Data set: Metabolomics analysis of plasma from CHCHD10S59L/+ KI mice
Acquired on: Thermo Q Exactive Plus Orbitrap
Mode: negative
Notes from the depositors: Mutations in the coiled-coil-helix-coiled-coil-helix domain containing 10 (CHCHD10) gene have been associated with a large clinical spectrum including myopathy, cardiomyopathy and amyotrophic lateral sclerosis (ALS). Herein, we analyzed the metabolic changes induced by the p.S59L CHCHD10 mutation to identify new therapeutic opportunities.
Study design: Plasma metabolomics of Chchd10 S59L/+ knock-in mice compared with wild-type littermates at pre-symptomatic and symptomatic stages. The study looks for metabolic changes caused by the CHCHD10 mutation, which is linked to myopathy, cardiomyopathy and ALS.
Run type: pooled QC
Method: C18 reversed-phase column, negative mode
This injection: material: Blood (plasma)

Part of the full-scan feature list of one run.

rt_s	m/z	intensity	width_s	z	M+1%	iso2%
890	342.873	2.0e5	43	-	-	-
890	313.239	6.6e5	3	1	17	-
891	307.265	2.0e5	5	-	-	-
891	834.552	3.7e5	6	1	50	-
893	114.933	6.6e5	3	-	-	-
893	114.989	2.0e5	8	-	-	-
894	407.317	1.8e5	3	-	-	-
894	467.287	1.7e5	4	1	39	-
894	97.930	2.4e5	72	-	-	-
894	433.334	2.3e5	3	-	-	-
894	531.300	1.7e5	13	-	-	-
894	850.546	1.6e5	9	-	-	-
896	830.593	3.2e5	27	-	-	-
896	803.565	1.8e5	27	-	-	-
898	114.933	7.4e5	9	-	-	-
898	353.270	3.9e5	2	1	33	-
899	100.932	2.6e5	29	-	-	-
899	339.254	1.6e5	3	1	25	-
899	597.305	5.8e5	21	-	-	-
899	114.989	2.2e5	3	-	-	-
899	858.552	1.6e5	6	-	-	-
900	437.307	8.8e5	2	1	30	-
900	355.322	5.6e5	3	1	24	-
900	832.608	3.3e5	27	-	-	-
900	830.521	2.4e5	8	-	-	-
900	100.925	4.9e5	15	-	-	-
900	496.275	2.0e5	16	-	-	-
900	114.989	1.7e5	1	-	-	-
901	833.612	1.8e5	24	-	-	-
901	465.305	2.0e5	16	-	-	-
901	831.596	1.6e5	26	-	-	-
902	89.023	7.2e5	14	-	-	-
902	653.302	6.7e5	26	-	-	-
903	802.562	3.1e5	27	-	-	-
903	173.925	4.5e5	24	-	-	-
903	804.577	2.3e5	26	-	-	-
904	712.840	2.0e5	16	1	22	36
904	146.960	5.0e5	60	-	-	-
905	786.844	2.2e5	19	-	-	-
905	359.190	2.0e5	17	-	-	-
906	420.243	1.8e5	3	-	-	-
906	555.215	4.6e5	4	-	-	-
906	412.193	2.9e5	6	1	26	-
906	449.295	1.9e5	3	1	33	-
906	759.177	1.8e5	3	-	-	-
907	481.210	4.8e5	4	1	32	-
907	623.202	3.0e5	3	1	35	-
907	428.188	2.8e5	3	1	31	-
907	691.190	2.7e5	3	1	28	-
907	329.270	1.6e5	2	-	-	-
907	351.252	1.1e6	3	1	19	-
907	419.240	8.0e5	3	-	-	-
907	431.195	3.7e5	3	1	27	46
907	413.223	5.6e5	3	1	26	-
907	487.227	5.3e5	3	1	29	-
907	685.173	2.6e5	4	-	-	-
907	114.989	2.3e5	13	-	-	-
907	281.143	1.6e5	13	-	-	-
907	470.198	4.4e5	4	1	33	-
907	617.186	4.1e5	4	-	-	-
907	549.198	4.0e5	4	-	-	-
907	515.122	3.1e5	13	-	-	-
907	753.161	2.3e5	4	1	38	-
907	456.219	1.6e5	4	1	34	-
907	856.536	1.6e5	13	-	-	-
908	115.932	2.4e5	1	-	-	-
909	375.294	4.7e5	5	1	24	-
909	429.214	1.7e5	5	1	43	-
911	596.394	3.3e5	12	1	35	-
911	393.172	3.3e5	31	-	-	-
912	100.925	5.2e5	27	-	-	-
913	309.280	3.8e5	3	1	22	-
914	114.933	5.7e5	18	-	-	-
914	134.894	2.2e5	4	-	-	-
914	326.188	6.0e5	37	-	-	-
915	114.989	2.2e5	2	-	-	-
916	580.340	2.6e5	2	1	39	-
916	860.568	3.7e5	7	1	60	-
916	724.456	1.7e5	2	1	60	-
917	566.278	5.6e5	14	-	-	-
917	634.265	2.6e5	12	1	33	-
917	803.565	1.8e5	68	-	-	-
917	394.891	1.6e5	3	-	-	-
917	237.117	3.7e5	19	-	-	-
917	409.312	2.4e5	2	1	45	-
918	567.281	1.8e5	14	-	-	-
918	114.989	1.7e5	2	-	-	-
919	862.583	1.8e5	6	1	54	-
920	131.034	3.4e5	3	-	-	-
921	114.989	1.7e5	5	-	-	-
923	327.181	1.6e5	22	-	-	-
923	858.552	6.4e5	9	1	53	-
923	664.066	2.0e5	40	-	-	-
923	669.067	1.8e5	3	-	-	-
923	830.593	2.6e5	42	-	-	-
923	479.302	2.0e5	9	-	-	-
924	146.960	4.6e5	18	-	-	-
924	355.286	3.1e5	3	1	29	-
924	114.989	1.8e5	3	-	-	-
925	802.562	3.3e5	69	-	-	-
925	101.923	1.6e5	33	-	-	-
925	115.907	2.4e5	1	-	-	-
926	341.270	2.4e5	2	1	33	-
927	115.932	2.2e5	2	-	-	-
928	114.933	5.3e5	12	-	-	-
928	804.577	2.3e5	54	-	-	-
928	114.989	1.9e5	2	-	-	-
928	89.023	6.6e5	24	-	-	-
928	383.354	2.7e5	2	1	24	-
929	668.065	5.2e5	58	-	-	-
930	114.989	1.6e5	3	-	-	-
933	564.345	9.1e5	2	1	43	-
934	114.989	1.6e5	3	-	-	-
935	146.922	1.7e5	2	-	-	-
936	862.583	8.9e5	6	1	50	19
936	844.572	3.0e5	6	-	-	-
936	114.989	1.8e5	3	-	-	-
937	417.341	4.7e5	32	-	-	-
937	114.933	4.5e5	7	-	-	-
937	845.576	1.6e5	7	-	-	-
938	146.960	4.4e5	4	-	-	-
938	114.989	1.7e5	2	-	-	-
940	443.230	1.8e5	19	-	-	-
940	114.989	1.7e5	2	-	-	-
941	114.989	2.0e5	3	-	-	-
941	89.023	5.3e5	9	-	-	-
941	100.925	4.7e5	9	1	9	-
941	362.238	3.7e5	25	-	-	-
941	472.232	2.2e5	15	-	-	-
942	84.989	2.7e5	88	-	-	-
942	101.023	1.6e5	48	-	-	-
942	146.960	4.5e5	5	-	-	-
944	537.385	1.6e5	17	1	39	-
944	536.389	6.6e5	54	-	-	-
947	621.438	4.0e5	2	1	37	12
947	385.315	1.1e6	7	1	25	-
947	114.989	1.8e5	3	-	-	-
948	114.933	4.2e5	14	-	-	-
948	567.281	1.8e5	11	-	-	-
949	89.023	5.3e5	17	-	-	-
949	566.278	5.2e5	12	-	-	-
949	159.946	2.0e5	45	-	-	-
950	338.210	3.9e5	32	-	-	-
950	634.266	2.7e5	14	1	31	-
950	603.374	1.9e5	9	-	-	-
950	843.560	1.8e5	9	-	-	-
951	842.557	3.3e5	10	-	-	-
952	114.989	1.8e5	2	-	-	-
953	84.989	2.5e5	11	-	-	-
953	269.213	1.8e5	19	-	-	-
954	100.932	2.4e5	29	-	-	-
954	114.989	1.7e5	2	-	-	-
955	846.588	6.0e5	6	1	51	17
956	100.932	2.3e5	1	-	-	-
957	114.933	4.4e5	6	-	-	-
957	100.925	5.3e5	15	-	-	-
957	405.193	2.6e5	26	-	-	-
957	114.989	2.0e5	3	-	-	-
958	187.097	2.0e5	3	-	-	-
958	115.932	2.5e5	2	-	-	-
959	114.989	1.7e5	2	-	-	-
961	100.925	4.9e5	1	1	8	-
961	744.564	2.6e5	2	1	50	-
961	100.932	5.2e5	4	-	-	-
962	819.561	2.1e5	12	-	-	-
962	146.923	1.6e5	3	-	-	-
965	745.552	4.9e5	7	-	-	-
965	114.933	3.9e5	5	-	-	-
966	746.555	2.2e5	7	1	27	-
967	100.925	5.5e5	9	-	-	-
967	89.023	5.0e5	4	-	-	-
967	100.932	2.2e5	6	-	-	-
967	146.923	1.6e5	7	-	-	-
970	173.925	5.8e5	69	-	-	-
970	89.023	5.0e5	11	-	-	-
970	90.932	4.4e5	79	-	-	-
970	92.928	1.9e5	60	-	-	-
971	465.305	2.3e5	50	-	-	-
971	844.572	5.8e5	13	-	-	-
971	537.385	1.6e5	26	-	-	-
973	391.226	3.1e5	29	-	-	-
973	845.576	2.9e5	13	-	-	-
973	115.932	2.2e5	3	-	-	-
974	114.989	1.9e5	22	-	-	-
975	115.907	2.8e5	4	-	-	-
977	159.946	2.0e5	25	-	-	-
977	100.925	5.5e5	5	-	-	-
978	114.933	4.4e5	14	-	-	-
978	511.329	2.2e5	14	-	-	-
979	97.930	2.4e5	25	-	-	-
980	100.925	5.1e5	4	-	-	-
980	115.907	2.5e5	2	-	-	-
980	115.932	2.5e5	2	-	-	-
982	747.568	5.5e5	2	1	53	12
982	114.933	3.6e5	1	-	-	-
983	599.321	1.6e5	11	-	-	-
983	232.931	1.7e5	9	-	-	-
983	376.928	3.4e5	3	1	30	-
984	100.925	4.2e5	1	-	-	-
985	582.512	2.7e5	2	1	37	-
